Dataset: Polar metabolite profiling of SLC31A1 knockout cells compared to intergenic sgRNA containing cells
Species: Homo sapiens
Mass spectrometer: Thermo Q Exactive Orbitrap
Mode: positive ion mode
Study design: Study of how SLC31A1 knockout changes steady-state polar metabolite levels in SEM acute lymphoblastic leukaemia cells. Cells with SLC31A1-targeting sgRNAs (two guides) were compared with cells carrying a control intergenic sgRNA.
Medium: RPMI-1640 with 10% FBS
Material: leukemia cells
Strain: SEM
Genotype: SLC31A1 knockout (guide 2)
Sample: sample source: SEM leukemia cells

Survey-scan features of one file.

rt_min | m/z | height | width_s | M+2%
6.85 | 184.060 | 8.5e5 | 14 | -
6.85 | 436.142 | 8.3e5 | 8 | -
6.85 | 280.139 | 7.0e5 | 8 | -
6.85 | 806.939 | 2.5e5 | 10 | -
6.85 | 154.086 | 2.2e5 | 102 | -
6.85 | 208.064 | 2.2e5 | 8 | -
6.85 | 570.937 | 1.5e5 | 9 | -
6.85 | 492.961 | 1.3e5 | 7 | -
6.85 | 342.081 | 1.1e5 | 13 | -
6.85 | 147.076 | 9.7e4 | 31 | -
6.87 | 226.071 | 6.9e5 | 9 | -
6.87 | 262.128 | 6.8e5 | 8 | -
6.87 | 258.097 | 5.1e5 | 9 | -
6.87 | 225.087 | 4.8e5 | 8 | -
6.87 | 211.069 | 4.5e5 | 8 | -
6.87 | 784.957 | 4.2e5 | 9 | 23
6.87 | 199.071 | 3.7e5 | 10 | -
6.87 | 129.066 | 3.3e5 | 15 | -
6.87 | 245.077 | 3.0e5 | 9 | -
6.87 | 653.102 | 2.7e5 | 8 | -
6.87 | 172.024 | 2.4e5 | 7 | -
6.87 | 228.123 | 2.4e5 | 96 | -
6.87 | 213.087 | 2.3e5 | 12 | -
6.87 | 248.062 | 2.2e5 | 8 | -
6.87 | 279.097 | 2.0e5 | 8 | -
6.87 | 371.192 | 2.0e5 | 9 | -
6.87 | 776.965 | 1.7e5 | 7 | -
6.87 | 253.129 | 1.5e5 | 8 | -
6.87 | 271.092 | 1.5e5 | 8 | -
6.87 | 383.150 | 1.4e5 | 16 | -
6.87 | 410.968 | 1.4e5 | 13 | -
6.87 | 410.027 | 1.3e5 | 6 | -
6.87 | 316.102 | 1.2e5 | 13 | -
6.87 | 430.001 | 1.0e5 | 9 | -
6.87 | 414.983 | 9.8e4 | 5 | -
6.89 | 348.994 | 1.0e6 | 8 | -
6.89 | 172.060 | 9.8e5 | 10 | -
6.89 | 217.070 | 5.9e5 | 9 | -
6.89 | 244.081 | 5.7e5 | 39 | -
6.89 | 158.154 | 4.7e5 | 59 | -
